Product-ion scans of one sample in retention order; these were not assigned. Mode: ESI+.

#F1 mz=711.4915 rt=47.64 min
- ++++ (over 50%): 652.5719
- +++ (20 to 50%): 184.0659 393.3427 570.6170 599.6123
- ++ (5 to 20%): 392.4355 528.6286 598.6002 651.8713 653.6194 666.6424 687.1643 690.5880 692.7372 693.7449 694.7045
- + (up to 5%): 184.9894 597.6118 613.6747 640.1348 682.0390 702.7588

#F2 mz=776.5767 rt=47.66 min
- ++++ (over 50%): 183.9973 758.6899
- +++ (20 to 50%): 522.4144 717.5623
- ++ (5 to 20%): 496.3890 504.4230 591.6794 593.6288 635.7001
- + (up to 5%): 185.0044 387.3877 390.4077 393.3485

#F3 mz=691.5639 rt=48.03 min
- ++++ (over 50%): 184.0729
- +++ (20 to 50%): 185.0766
- ++ (5 to 20%): 186.0774
- + (up to 5%): 124.9996

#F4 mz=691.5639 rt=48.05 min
- ++++ (over 50%): 184.0118
- +++ (20 to 50%): 185.0241
- ++ (5 to 20%): 185.9913 673.6739
- + (up to 5%): 672.7009

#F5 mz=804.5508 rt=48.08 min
- ++++ (over 50%): 184.0101
- +++ (20 to 50%): 744.6119 786.7356
- ++ (5 to 20%): 745.6166
- + (up to 5%): 620.6126 743.6107 785.7907

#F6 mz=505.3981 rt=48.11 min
- ++++ (over 50%): 488.7269 497.1747
- +++ (20 to 50%): 211.1150 362.3489 445.4628 486.5233
- ++ (5 to 20%): 179.1814 271.0773 332.2489 338.1036 351.2961 353.3809 387.3019 391.2654 407.3399 429.4412 446.4397 447.4191 463.5131 474.7747 477.6523 483.1974

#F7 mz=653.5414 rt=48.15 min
- ++++ (over 50%): 342.3626 529.5848
- +++ (20 to 50%): 339.3236 341.3538 371.3240
- ++ (5 to 20%): 157.0529 159.0609 171.0898 173.0736 185.1276 187.1556 195.1308 199.1081 200.2513 201.1290 203.1525 211.1156 227.2424 265.2228 297.3259 528.7502 635.4377

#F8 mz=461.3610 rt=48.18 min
- ++++ (over 50%): 141.0014 155.0479 289.1738 303.1548
- +++ (20 to 50%): 85.0623 99.0489 307.2155 321.2567
- ++ (5 to 20%): 113.0846 149.0091
- + (up to 5%): 97.0305 167.0332 429.4727 443.5354

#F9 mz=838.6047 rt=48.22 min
- ++++ (over 50%): 653.6710
- +++ (20 to 50%): 183.9600 820.8254
- ++ (5 to 20%): 544.3797 568.4904 625.7181 651.7288 652.7856 779.7686 780.7652 806.6714
- + (up to 5%): 526.6079 570.2764 578.7088 600.5506 627.7408 697.7902 778.7032

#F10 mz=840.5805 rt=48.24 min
- ++++ (over 50%): 258.1032 544.4671 570.4911 583.6421 655.6521
- +++ (20 to 50%): 184.0987 739.6808 808.7587 822.8741
- ++ (5 to 20%): 324.3792 361.3735 480.5079 526.5480 542.5486 600.5139 656.4088 781.1069 781.7537 782.7892 822.1560
- + (up to 5%): 240.1735 502.5967

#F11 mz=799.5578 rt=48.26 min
- ++++ (over 50%): 184.0566 614.6559
- ++ (5 to 20%): 184.9666 701.7255 740.6788 741.6849 781.8013
- + (up to 5%): 361.4004 559.4694 600.7562 613.7375 658.7520 698.9050 767.7472 780.7502 782.8307

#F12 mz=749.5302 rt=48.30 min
- ++++ (over 50%): 577.5950
- +++ (20 to 50%): 183.9730 731.6351
- ++ (5 to 20%): 185.0613 339.4162 388.3339 389.3292 493.4325 608.6653 651.5875 690.6362 691.5303
- + (up to 5%): 313.3062 364.3259 365.4524 390.3577 392.4307 467.4942 564.4680 625.7208 689.5593 732.5284

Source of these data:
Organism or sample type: Papio anubis
MS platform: LTQ Orbitrap Velos (Thermo Scientific)
Material: fetal cardiac tissue
Title: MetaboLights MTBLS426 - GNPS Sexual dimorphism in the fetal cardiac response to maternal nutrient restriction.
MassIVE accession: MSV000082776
